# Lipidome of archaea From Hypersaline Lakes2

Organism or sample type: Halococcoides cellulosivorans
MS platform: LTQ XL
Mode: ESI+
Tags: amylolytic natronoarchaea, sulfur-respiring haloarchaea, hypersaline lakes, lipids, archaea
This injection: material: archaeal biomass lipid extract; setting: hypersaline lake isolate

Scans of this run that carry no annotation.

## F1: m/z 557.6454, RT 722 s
538.4897:100 555.4848:49 539.4714:24 541.5526:15 537.7440:13 523.0043:9 540.4495:7 521.3876:7 486.2650:5 343.4001:3 477.4076:3 313.3226:3 371.3220:3 241.2486:3

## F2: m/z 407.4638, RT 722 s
360.3724:100

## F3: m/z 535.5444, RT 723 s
283.2287:100 341.2684:48 133.1022:36 177.1557:33 385.2228:27 447.4424:15 491.5478:14 284.2725:12 265.2237:10 221.2087:9 342.3212:9 297.2890:8 386.3023:5 195.1476:5 492.5522:4 448.3306:4 239.2689:3 253.2375:3

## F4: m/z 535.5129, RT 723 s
283.2670:100 341.3154:49 133.1444:35 177.1939:33 385.3108:25 447.4315:14 491.5125:13 342.3802:12 284.2322:12 265.1777:9 221.1670:9 386.3542:7 195.2318:5 492.5195:5 448.4810:4 253.2699:3 134.0791:3 178.2309:3

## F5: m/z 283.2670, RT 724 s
239.2018:100 221.1910:69 178.1689:63 265.1861:49 134.1443:36 240.1440:13 179.0586:10 134.9686:7 266.2577:5

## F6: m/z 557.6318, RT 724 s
538.5363:100 555.5665:64 539.4677:22 541.5502:18 540.5677:11 537.5127:9 523.4081:7 521.3906:6 298.2936:4 297.2737:4 429.4522:4 477.4738:4 513.4357:4 371.2172:3 522.6311:3 520.5627:3 215.2605:2 519.2827:2

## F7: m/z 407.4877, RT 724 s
360.3239:100 361.3789:23

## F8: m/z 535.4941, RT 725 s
283.1874:100 341.2447:57 177.1657:40 385.3038:30 447.4382:19 491.5717:14 221.1365:13 284.3392:12 342.2696:11 265.2818:10 386.3861:8 297.3532:6 448.4848:5 239.2061:4 492.5746:4 195.1596:4 253.1411:3

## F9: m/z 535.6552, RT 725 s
283.2267:100 341.3033:46 133.1060:39 177.1764:32 385.3649:27 447.4782:15 342.3167:13 491.4508:12 284.2668:12 221.1889:10 265.1011:9 297.2925:7 386.3970:7 195.1956:5 253.0176:4 239.2294:4 492.4830:4 533.4366:3

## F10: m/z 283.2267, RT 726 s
89.0742:100 195.1803:34 239.2240:32 265.2874:27 266.2426:4 240.1321:3

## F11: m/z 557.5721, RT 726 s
555.4628:100 538.4495:89 539.5098:28 541.4957:20 537.3806:10 540.5945:7 371.3260:6 513.4464:5 429.4054:4 297.3472:4 281.2666:4 500.5660:3 215.1385:3 211.2232:3 521.0117:3 526.2477:3 443.3784:3 498.2997:2

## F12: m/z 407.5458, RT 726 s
360.4383:100
